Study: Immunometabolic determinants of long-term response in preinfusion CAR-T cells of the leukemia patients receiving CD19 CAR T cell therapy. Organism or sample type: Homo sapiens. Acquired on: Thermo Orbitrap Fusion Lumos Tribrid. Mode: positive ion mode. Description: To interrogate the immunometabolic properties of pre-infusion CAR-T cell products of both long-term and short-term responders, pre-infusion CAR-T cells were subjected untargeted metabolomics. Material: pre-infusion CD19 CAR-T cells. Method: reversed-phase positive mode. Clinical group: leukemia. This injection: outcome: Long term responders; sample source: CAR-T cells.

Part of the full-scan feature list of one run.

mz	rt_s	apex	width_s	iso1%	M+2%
191.1431	623	6.6e5	3	-	-
208.1695	623	6.3e5	3	-	-
198.1852	623	5.6e5	3	-	-
163.1480	623	3.1e5	4	-	-
130.1589	624	1.2e6	52	-	-
118.0650	624	5.1e5	12	-	-
380.3525	624	2.9e5	2	-	-
211.1692	624	2.5e5	7	-	-
326.2953	624	2.1e5	19	-	-
121.1011	624	2.0e5	45	-	-
175.1482	624	1.9e5	2	-	-
665.4329	624	1.7e5	5	-	-
909.8041	624	1.7e5	11	-	-
683.3474	625	5.4e5	3	49	-
971.8674	627	2.5e5	20	-	-
804.5511	627	2.1e5	16	-	-
873.7604	627	2.1e5	16	-	-
1075.3046	627	2.1e5	23	-	-
856.4054	627	1.9e5	6	-	-
975.8183	627	1.7e5	5	-	-
109.1011	627	1.6e5	31	-	-
707.3706	627	1.6e5	5	-	-
200.0931	628	6.1e5	9	-	-
177.0772	628	2.8e5	19	-	-
160.0868	628	2.8e5	12	-	-
822.7547	628	2.6e5	5	-	-
864.7679	628	2.3e5	10	-	-
1147.3265	628	2.1e5	5	106	-
205.1083	628	2.0e5	15	-	-
792.5533	628	1.9e5	31	-	-
832.5836	628	1.8e5	8	-	-
882.8090	628	1.5e6	8	-	-
244.1908	628	1.2e6	4	13	-
926.8364	628	5.7e5	7	-	-
603.5347	628	4.9e5	7	-	-
970.8637	628	4.8e5	4	-	-
867.7908	628	4.5e5	12	-	-
892.7946	628	4.4e5	7	-	-
938.8018	628	4.4e5	4	53	-
1074.3051	628	4.1e5	4	-	-
619.5292	628	3.8e5	8	-	-
578.5226	628	3.7e5	5	-	-
551.5034	628	3.5e5	6	-	-
1014.8899	628	3.4e5	5	81	-
356.0704	628	3.1e5	7	-	-
854.4063	628	3.1e5	6	-	-
1072.3063	628	3.0e5	13	-	-
908.7888	628	2.8e5	8	-	-
181.1587	628	2.6e5	7	-	-
706.3690	628	2.6e5	12	-	-
924.8262	628	2.4e5	12	-	-
214.2529	628	2.3e5	83	-	-
591.4985	628	2.1e5	8	-	-
863.7703	628	2.1e5	4	-	-
853.7264	628	2.0e5	9	-	-
503.1079	628	1.9e5	9	-	-
455.3347	628	1.9e5	3	-	-
847.7746	628	1.8e5	15	-	-
934.8059	628	1.6e5	9	-	-
178.2854	629	7.6e5	2	-	-
137.0820	631	1.1e6	2	9	-
173.0821	631	3.6e5	10	-	-
881.7998	632	1.5e6	8	-	-
637.3057	632	1.1e6	3	36	-
577.5192	632	9.2e5	3	41	-
178.2837	632	7.6e5	2	-	-
910.8074	632	5.9e5	9	56	-
169.1083	632	5.6e5	2	-	-
601.5196	632	4.7e5	3	48	-
475.2975	632	3.8e5	8	-	-
429.0889	632	3.7e5	3	-	-
901.8038	632	3.2e5	4	-	-
904.8301	632	2.7e5	3	-	-
365.3204	632	2.6e5	5	-	-
593.5140	632	2.6e5	11	-	-
927.8404	632	2.6e5	4	-	-
617.5136	632	2.6e5	3	-	-
120.0111	632	2.5e5	13	-	-
909.8046	632	2.5e5	3	-	-
605.5498	632	2.3e5	8	-	-
936.8213	632	2.2e5	21	71	-
1227.8092	632	2.2e5	3	-	-
863.7704	632	2.1e5	6	-	-
547.5087	632	2.0e5	18	-	-
665.4998	632	1.6e5	5	-	-
723.7996	632	1.6e5	17	-	-
334.3105	632	1.6e5	6	-	-
1149.0703	632	1.6e5	3	-	-
654.3324	633	9.5e5	3	24	-
883.8140	633	6.3e5	8	-	-
508.5816	633	3.0e5	5	-	-
710.3950	633	2.7e5	2	-	-
813.6850	633	2.7e5	3	-	-
1210.8123	633	2.2e5	4	80	-
893.7973	633	2.1e5	8	-	-
857.7587	633	1.9e5	15	-	-
166.1086	633	1.7e5	10	-	-
695.3586	633	1.6e5	2	-	-
467.3551	633	2.5e5	3	-	-
966.6299	633	2.2e5	4	-	-
529.4982	635	3.0e5	9	-	-
591.4986	635	2.0e5	15	-	-
934.8057	635	1.8e5	11	-	-
592.6757	636	2.5e5	10	-	-
265.2527	636	2.2e5	5	-	-
128.0817	636	1.2e6	2	-	-
512.4680	636	1.0e6	3	45	-
169.1083	636	7.0e5	2	-	-
486.4524	636	5.4e5	2	-	-
242.1151	636	4.6e5	3	-	-
215.1039	636	4.4e5	7	-	-
256.1306	636	4.4e5	3	-	-
284.2404	636	4.3e5	3	-	-
258.1463	636	4.0e5	3	-	-
245.1510	636	3.8e5	3	-	-
241.1197	636	3.7e5	6	-	-
174.0772	636	3.6e5	12	-	-
233.1512	636	3.5e5	4	-	-
133.0759	636	3.3e5	8	-	-
212.2372	636	3.1e5	6	-	-
158.0712	636	3.1e5	3	-	-
287.2593	636	3.0e5	12	-	-
152.1012	636	2.9e5	3	-	-
205.1196	636	2.7e5	4	-	-
268.1307	636	2.6e5	3	-	-
244.1307	636	2.6e5	13	-	-
228.1244	636	2.5e5	12	-	-
164.0817	636	2.5e5	16	-	-
484.4367	636	2.4e5	4	-	-
247.1304	636	2.4e5	4	-	-
282.1460	636	2.4e5	14	-	-
232.1194	636	2.3e5	8	-	-
283.1414	636	2.1e5	4	-	-
284.1619	636	2.0e5	4	-	-
311.1728	636	1.9e5	5	-	-
253.1196	636	1.8e5	3	-	-
259.1302	636	1.8e5	5	-	-
309.1571	636	1.8e5	8	-	-
232.1557	636	1.8e5	26	-	-
248.1142	636	1.8e5	19	-	-
245.1146	636	1.7e5	8	-	-
450.3792	637	2.1e5	3	-	-
455.3345	638	1.5e6	3	30	-
338.3419	638	1.1e6	6	18	-
415.3420	638	7.0e5	3	21	-
124.0922	638	2.9e5	7	-	-
341.3051	638	2.5e5	3	-	-
384.3474	638	2.0e5	5	-	-
199.1693	638	1.8e5	13	-	-
239.1039	638	1.7e5	6	-	-
223.1189	638	1.6e5	11	-	-
138.1024	639	1.2e6	5	-	-
178.2841	642	6.9e5	3	-	-
132.0555	642	2.0e5	15	-	-
138.1024	643	1.6e6	11	-	-
128.0818	643	1.3e6	2	-	-
169.1083	643	1.2e6	3	-	-
170.0923	643	8.8e5	2	-	-
203.1039	643	7.1e5	2	-	-
123.0665	643	6.3e5	2	-	-
284.2405	643	6.2e5	4	-	-
195.0876	643	5.8e5	2	-	-
486.4523	643	5.6e5	3	-	-
140.1181	643	5.6e5	8	-	-
164.0930	643	5.5e5	2	-	-
209.1033	643	4.8e5	8	-	-
242.1150	643	4.5e5	3	-	-
256.1305	643	4.0e5	2	-	-
233.1146	643	2.6e5	5	-	-
166.1086	643	2.4e5	4	-	-
183.1241	643	2.4e5	7	-	-
153.0771	643	2.2e5	3	-	-
423.3837	643	2.0e5	7	-	-
234.1350	643	1.8e5	5	-	-
124.0924	644	1.6e5	3	-	-
483.4053	644	3.3e5	8	-	-
931.7933	645	5.4e5	17	69	21
966.6291	645	4.5e5	2	-	-
913.7456	645	3.4e5	3	-	-
941.7771	645	2.9e5	3	-	-
944.7597	645	2.1e5	3	-	-
889.7729	645	3.9e5	3	-	-
916.7651	645	3.7e5	3	-	-
895.7343	645	3.0e5	3	63	-
340.3575	648	2.0e5	3	-	-
925.2701	649	8.4e5	9	86	49
178.2849	649	7.7e5	2	-	-
284.2404	649	3.5e5	3	-	-
124.0898	649	2.3e5	7	-	-
976.8219	649	2.0e5	5	-	-
124.0918	649	1.9e5	5	-	-
522.5974	649	1.7e5	6	-	-
111.0916	649	1.6e6	7	-	-
130.1589	649	1.1e6	21	-	-
115.1229	649	7.9e5	85	-	-
114.0912	649	4.9e5	72	-	-
124.0524	649	4.6e5	43	-	-
158.1539	649	2.3e5	152	-	-
176.1183	649	2.0e5	5	-	-
282.1461	649	1.8e5	15	-	-
